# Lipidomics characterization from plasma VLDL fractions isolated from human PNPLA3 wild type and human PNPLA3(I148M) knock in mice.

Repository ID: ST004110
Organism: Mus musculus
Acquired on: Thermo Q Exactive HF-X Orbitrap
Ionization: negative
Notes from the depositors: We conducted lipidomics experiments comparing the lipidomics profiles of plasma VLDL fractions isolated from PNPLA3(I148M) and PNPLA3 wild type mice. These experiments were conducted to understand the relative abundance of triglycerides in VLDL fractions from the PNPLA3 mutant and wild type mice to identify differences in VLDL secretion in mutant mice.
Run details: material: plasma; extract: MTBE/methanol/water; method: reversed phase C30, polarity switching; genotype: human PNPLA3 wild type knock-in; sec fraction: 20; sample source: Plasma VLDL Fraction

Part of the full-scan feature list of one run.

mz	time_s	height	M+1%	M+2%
626.580	1493	9.7e4	-	-
472.937	1494	1.4e5	-	-
249.150	1494	1.4e5	-	-
727.601	1494	1.0e5	-	-
439.890	1494	9.9e4	-	-
371.169	1494	7.8e4	-	-
542.855	1495	1.1e5	-	-
266.910	1495	6.6e4	-	-
536.864	1496	2.1e5	-	-
656.886	1496	1.5e5	-	-
200.919	1496	1.0e5	-	-
588.835	1497	1.2e5	-	-
501.442	1497	9.3e4	-	-
838.949	1497	9.3e4	-	-
485.162	1497	9.1e4	-	-
484.447	1497	8.2e4	-	-
231.049	1497	6.4e4	-	-
262.990	1498	1.0e5	-	-
496.483	1498	9.3e4	-	-
215.128	1498	8.6e4	-	-
267.011	1498	8.3e4	-	-
426.985	1499	1.3e5	-	-
494.971	1499	9.8e4	-	-
304.127	1499	9.6e4	-	-
229.916	1499	8.4e4	-	-
362.876	1500	9.2e4	-	-
466.945	1500	8.2e4	-	-
224.951	1501	1.7e5	-	-
522.910	1501	1.3e5	-	-
472.911	1501	8.9e4	-	-
814.602	1501	1.7e5	-	-
375.164	1501	1.6e5	-	-
579.573	1501	1.3e5	-	-
919.907	1501	1.1e5	-	-
458.895	1501	9.3e4	-	-
385.135	1501	6.4e4	-	-
500.907	1502	1.3e5	-	-
852.965	1502	1.2e5	-	-
613.566	1502	1.1e5	-	-
765.734	1502	1.0e5	-	-
276.104	1502	9.8e4	-	-
525.471	1503	1.2e5	-	-
697.660	1503	6.8e4	-	-
442.895	1504	1.2e5	-	-
736.586	1504	9.9e4	-	-
402.985	1504	7.2e4	-	-
344.091	1505	9.9e4	-	-
486.952	1505	9.1e4	-	-
510.882	1505	8.7e4	-	-
262.989	1505	8.7e4	-	-
920.906	1505	8.2e4	-	-
557.504	1506	1.5e5	-	-
426.985	1506	1.2e5	-	-
250.160	1506	1.0e5	-	-
315.104	1506	1.0e5	-	-
508.894	1506	9.3e4	-	-
224.955	1507	1.8e5	-	-
378.919	1507	8.8e4	-	-
522.911	1507	8.6e4	-	-
593.589	1508	1.2e5	-	-
315.082	1508	1.1e5	-	-
394.976	1508	8.1e4	-	-
534.866	1508	7.5e4	-	-
248.731	1508	1.4e5	-	-
245.989	1508	1.1e5	-	-
201.113	1508	9.0e4	-	-
835.813	1509	2.2e5	-	-
456.898	1509	1.2e5	-	-
506.873	1509	1.1e5	-	-
221.154	1509	8.9e4	-	-
584.840	1509	8.1e4	-	-
213.056	1509	7.1e4	-	-
501.440	1509	7.1e4	-	-
556.872	1510	1.0e5	-	-
384.949	1510	9.5e4	-	-
466.945	1510	8.8e4	-	-
200.919	1511	8.7e4	-	-
458.895	1511	8.4e4	-	-
202.918	1512	9.9e4	-	-
313.047	1512	9.6e4	-	-
323.036	1513	1.0e5	-	-
333.938	1513	9.2e4	-	-
249.120	1514	8.4e4	-	-
327.093	1514	7.2e4	-	-
470.974	1514	6.8e4	-	-
224.952	1515	1.8e5	-	-
230.098	1515	1.3e5	-	-
510.882	1515	1.2e5	-	-
454.436	1515	1.2e5	-	-
428.102	1515	1.1e5	-	-
358.087	1515	1.0e5	-	-
426.404	1515	7.1e4	-	-
249.010	1515	1.8e5	-	-
384.083	1515	9.5e4	-	-
471.147	1515	9.3e4	-	-
244.107	1515	9.2e4	-	-
399.960	1515	8.6e4	-	-
400.108	1515	7.7e4	-	-
472.914	1515	6.9e4	-	-
262.075	1516	1.3e5	-	-
243.060	1516	1.2e5	-	-
301.524	1516	8.3e4	-	-
315.082	1517	1.1e5	-	-
485.162	1517	1.1e5	-	-
620.865	1517	9.0e4	-	-
355.124	1517	7.9e4	-	-
401.926	1517	7.6e4	-	-
249.006	1518	1.9e5	-	-
278.111	1518	1.7e5	-	-
838.949	1518	1.2e5	-	-
345.103	1518	1.0e5	-	-
570.891	1518	8.5e4	-	-
253.089	1519	1.9e5	-	-
375.098	1519	1.1e5	-	-
229.131	1519	9.8e4	-	-
219.110	1519	8.8e4	-	-
317.158	1519	6.9e4	-	-
724.874	1520	1.8e5	-	-
311.098	1520	1.8e5	-	-
356.119	1520	1.7e5	-	-
304.127	1520	1.6e5	-	-
315.143	1520	1.5e5	-	-
385.147	1520	1.3e5	-	-
224.956	1520	1.2e5	-	-
345.154	1520	1.0e5	-	-
246.121	1520	9.8e4	-	-
216.112	1520	9.2e4	-	-
334.898	1520	8.1e4	-	-
860.847	1520	7.8e4	-	-
357.190	1520	7.4e4	-	-
349.140	1520	6.9e4	-	-
355.137	1520	6.8e4	-	-
397.146	1521	2.1e5	-	-
299.148	1521	1.9e5	-	-
514.894	1521	1.8e5	-	-
792.861	1521	1.7e5	-	-
333.153	1521	1.7e5	-	-
344.119	1521	1.7e5	-	-
439.206	1521	1.4e5	-	-
413.141	1521	1.1e5	-	-
276.131	1521	9.8e4	-	-
318.142	1521	9.7e4	-	-
275.137	1521	9.6e4	-	-
401.141	1521	8.4e4	-	-
347.169	1522	2.3e5	-	-
371.169	1522	2.2e5	-	-
446.906	1522	2.0e5	-	-
429.173	1522	1.9e5	-	-
411.162	1522	1.8e5	-	-
332.922	1522	1.8e5	-	-
373.185	1522	1.7e5	-	-
430.928	1522	1.7e5	-	-
400.910	1522	1.6e5	-	-
498.916	1522	1.3e5	-	-
381.151	1522	1.2e5	-	-
287.148	1522	1.2e5	-	-
441.222	1522	1.2e5	-	-
507.877	1522	1.2e5	-	-
233.126	1522	1.1e5	-	-
536.885	1522	1.1e5	-	-
398.179	1522	1.0e5	-	-
385.939	1522	1.0e5	-	-
355.174	1522	1.0e5	-	-
411.212	1522	1.0e5	-	-
321.132	1522	9.6e4	-	-
582.881	1522	9.5e4	-	-
270.121	1522	9.4e4	-	-
227.900	1522	9.4e4	-	-
672.860	1522	9.3e4	-	-
368.169	1522	9.3e4	-	-
425.141	1522	9.3e4	-	-
566.903	1522	9.0e4	-	-
343.995	1522	8.6e4	-	-
430.991	1522	8.5e4	-	-
356.169	1522	8.0e4	-	-
469.167	1522	7.8e4	-	-
297.169	1522	7.4e4	-	-
327.143	1522	2.3e5	-	-
264.935	1522	2.3e5	-	-
439.889	1522	2.1e5	-	-
341.158	1522	1.9e5	-	-
295.016	1522	1.8e5	-	-
457.217	1522	1.8e5	-	-
229.916	1522	1.6e5	-	-
339.179	1522	1.6e5	-	-
385.185	1522	1.6e5	-	-
379.151	1522	1.5e5	-	-
439.156	1522	1.5e5	-	-
369.153	1522	1.4e5	-	-
441.172	1522	1.4e5	-	-
427.206	1522	1.3e5	-	-
468.898	1522	1.3e5	-	-
325.163	1522	1.3e5	-	-
363.004	1522	1.3e5	-	-
435.895	1522	1.3e5	-	-
373.148	1522	1.2e5	-	-
387.164	1522	1.2e5	-	-
259.105	1522	1.2e5	-	-
386.180	1522	1.2e5	-	-
200.919	1522	1.1e5	-	-
400.196	1522	1.0e5	-	-
255.110	1522	1.0e5	-	-
303.132	1522	9.4e4	-	-
327.179	1522	8.9e4	-	-
361.185	1522	8.9e4	-	-
257.126	1522	8.5e4	-	-
311.148	1522	7.9e4	-	-
485.212	1522	7.0e4	-	-
383.169	1523	1.3e5	-	-
303.887	1523	1.2e5	-	-
301.152	1523	1.1e5	-	-
266.910	1523	1.0e5	-	-
473.212	1523	9.2e4	-	-
475.809	1523	9.0e4	-	-
235.919	1523	7.8e4	-	-
471.233	1523	7.5e4	-	-
349.876	1523	7.5e4	-	-
235.933	1523	6.4e4	-	-
204.940	1523	5.9e4	-	-
296.135	1524	1.7e5	-	-
250.981	1524	1.6e5	-	-
317.966	1524	1.4e5	-	-
247.983	1524	1.3e5	-	-
401.179	1524	1.2e5	-	-
260.916	1524	1.2e5	-	-
209.926	1524	1.1e5	-	-
276.974	1524	1.1e5	-	-
208.073	1524	9.8e4	-	-
384.164	1524	5.9e4	-	-
288.937	1525	1.5e5	-	-
272.959	1525	1.4e5	-	-
273.085	1525	1.1e5	-	-
441.136	1525	1.1e5	-	-
245.089	1525	1.0e5	-	-
493.820	1525	7.2e4	-	-
203.060	1526	7.3e4	-	-
287.069	1527	9.0e4	-	-
414.125	1527	5.8e4	-	-
344.091	1527	5.6e4	-	-
248.945	1528	1.6e5	-	-
301.889	1528	1.0e5	-	-
248.828	1529	5.6e4	-	-
259.936	1529	1.4e5	-	-
210.884	1533	8.0e4	-	-
249.002	1534	1.2e5	-	-
229.937	1535	2.2e5	-	-
229.921	1535	2.1e5	-	-
220.878	1535	2.1e5	-	-
219.878	1535	2.0e5	-	-
209.927	1535	1.8e5	-	-
241.946	1535	1.8e5	-	-
216.880	1535	1.8e5	-	-
283.856	1535	1.6e5	-	-
224.880	1535	1.4e5	-	-
218.878	1535	1.0e5	-	-
367.907	1536	5.6e4	-	-
247.983	1537	2.2e5	-	-
285.853	1537	8.9e4	-	-
275.880	1537	7.8e4	-	-
366.906	1539	2.0e5	-	-
656.716	1539	1.5e5	-	-
221.879	1539	1.4e5	-	-
304.870	1539	1.3e5	-	-
371.901	1539	6.0e4	-	-
248.896	1540	1.6e5	-	-
365.884	1547	2.2e5	-	-
229.937	1547	2.0e5	-	-
285.909	1547	1.4e5	-	-
203.060	1547	1.1e5	-	-
239.903	1547	9.7e4	-	-
248.941	1549	1.1e5	-	-
249.002	1549	9.1e4	-	-
434.873	1549	8.9e4	-	-
502.860	1549	6.4e4	-	-
217.112	1549	6.3e4	-	-
226.918	1549	5.6e4	-	-
352.854	1552	2.2e5	-	-
207.837	1552	7.6e4	-	-
508.877	1552	7.3e4	-	-
224.951	1552	6.6e4	-	-
272.899	1553	7.4e4	-	-
248.904	1554	2.1e5	-	-
372.902	1554	1.7e5	-	-
440.890	1554	1.1e5	-	-
544.848	1556	6.2e4	-	-
249.006	1558	1.1e5	-	-
446.907	1559	5.6e4	-	-
215.129	1560	5.8e4	-	-
225.897	1566	2.3e5	-	-
352.854	1566	7.1e4	-	-
310.931	1568	1.5e5	-	-
224.954	1569	6.7e4	-	-
248.945	1569	1.0e5	-	-
215.868	1571	1.8e5	-	-
236.930	1571	1.3e5	-	-
303.914	1571	1.2e5	-	-
229.937	1571	5.8e4	-	-
209.927	1571	5.7e4	-	-
248.905	1573	1.3e5	-	-
215.868	1581	1.9e5	-	-
209.927	1581	7.0e4	-	-
303.914	1581	6.8e4	-	-
299.919	1581	6.2e4	-	-
248.898	1586	1.5e5	-	-
352.854	1590	6.0e4	-	-
249.049	1593	1.9e5	-	-
248.945	1600	8.2e4	-	-
249.042	1602	1.8e5	-	-
249.044	1608	2.1e5	-	-
225.897	1608	1.3e5	-	-
348.859	1608	7.4e4	-	-
248.898	1609	1.8e5	-	-
248.904	1610	2.0e5	-	-
249.006	1610	8.3e4	-	-
202.918	1615	1.4e5	-	-
390.871	1616	2.3e5	-	-
209.927	1616	2.0e5	-	-
232.932	1616	1.9e5	-	-
207.837	1616	1.7e5	-	-
200.919	1616	1.5e5	-	-
248.850	1616	1.5e5	-	-
250.981	1616	1.4e5	-	-
299.919	1616	1.3e5	-	-
222.962	1616	1.2e5	-	-
229.937	1616	1.1e5	-	-
247.983	1616	1.1e5	-	-
326.866	1616	1.0e5	-	-
237.931	1616	9.6e4	-	-
274.961	1616	8.7e4	-	-
258.916	1616	7.0e4	-	-
328.864	1616	6.5e4	-	-
259.936	1616	5.5e4	-	-
256.881	1617	1.0e5	-	-
324.869	1619	9.7e4	-	-
224.951	1627	6.4e4	-	-
249.002	1628	8.9e4	-	-
260.916	1629	2.2e5	-	-
246.853	1629	2.2e5	-	-
247.983	1629	2.0e5	-	-
248.850	1629	1.8e5	-	-
347.876	1629	1.7e5	-	-
210.897	1629	1.5e5	-	-
250.847	1629	1.5e5	-	-
227.028	1629	1.3e5	-	-
258.916	1629	1.3e5	-	-
226.966	1629	1.2e5	-	-
426.886	1629	1.2e5	-	-
285.909	1629	1.2e5	-	-
242.176	1629	1.1e5	-	-
390.822	1629	1.0e5	-	-
224.955	1629	1.0e5	-	-
212.895	1629	1.0e5	-	-
311.169	1629	9.6e4	-	-
258.878	1629	8.2e4	-	-
297.153	1629	8.0e4	-	-
273.034	1629	7.0e4	-	-
288.937	1629	6.4e4	-	-
346.996	1629	6.3e4	-	-
245.989	1629	6.2e4	-	-
266.910	1629	5.5e4	-	-
303.914	1636	1.4e5	-	-
209.927	1636	1.0e5	-	-
316.948	1641	6.3e4	-	-
303.914	1645	9.6e4	-	-
352.854	1645	8.0e4	-	-
249.042	1646	1.7e5	-	-
248.997	1649	9.6e4	-	-
232.931	1659	2.1e5	-	-
236.929	1659	2.1e5	-	-
362.876	1659	2.0e5	-	-
299.919	1659	1.8e5	-	-
303.914	1659	1.7e5	-	-
212.895	1659	7.6e4	-	-
260.916	1659	6.8e4	-	-
237.931	1659	6.6e4	-	-
258.916	1659	5.8e4	-	-
248.950	1668	8.5e4	-	-
362.876	1672	2.0e5	-	-
303.914	1672	1.5e5	-	-
348.859	1672	1.4e5	-	-
260.916	1672	1.1e5	-	-
224.951	1672	9.7e4	-	-
249.964	1673	5.8e4	-	-
248.897	1675	2.0e5	-	-
249.006	1680	1.2e5	-	-
248.950	1688	9.9e4	-	-
215.868	1689	1.8e5	-	-
248.906	1689	1.6e5	-	-
207.837	1689	9.7e4	-	-
247.983	1689	9.0e4	-	-
237.931	1689	7.2e4	-	-
227.793	1697	5.5e4	-	-
250.848	1698	5.8e4	-	-
356.888	1698	5.5e4	-	-
248.950	1699	8.5e4	-	-
248.730	1699	7.1e4	-	-
250.981	1700	2.0e5	-	-
248.954	1700	1.9e5	-	-
349.873	1700	1.5e5	-	-
247.105	1700	1.3e5	-	-
261.120	1700	1.2e5	-	-
258.916	1700	9.4e4	-	-
224.952	1700	8.1e4	-	-
248.897	1704	1.9e5	-	-
248.940	1704	1.3e5	-	-
224.954	1706	8.5e4	-	-
248.730	1709	6.9e4	-	-
249.002	1716	1.3e5	-	-
248.949	1723	1.0e5	-	-
224.954	1724	8.3e4	-	-
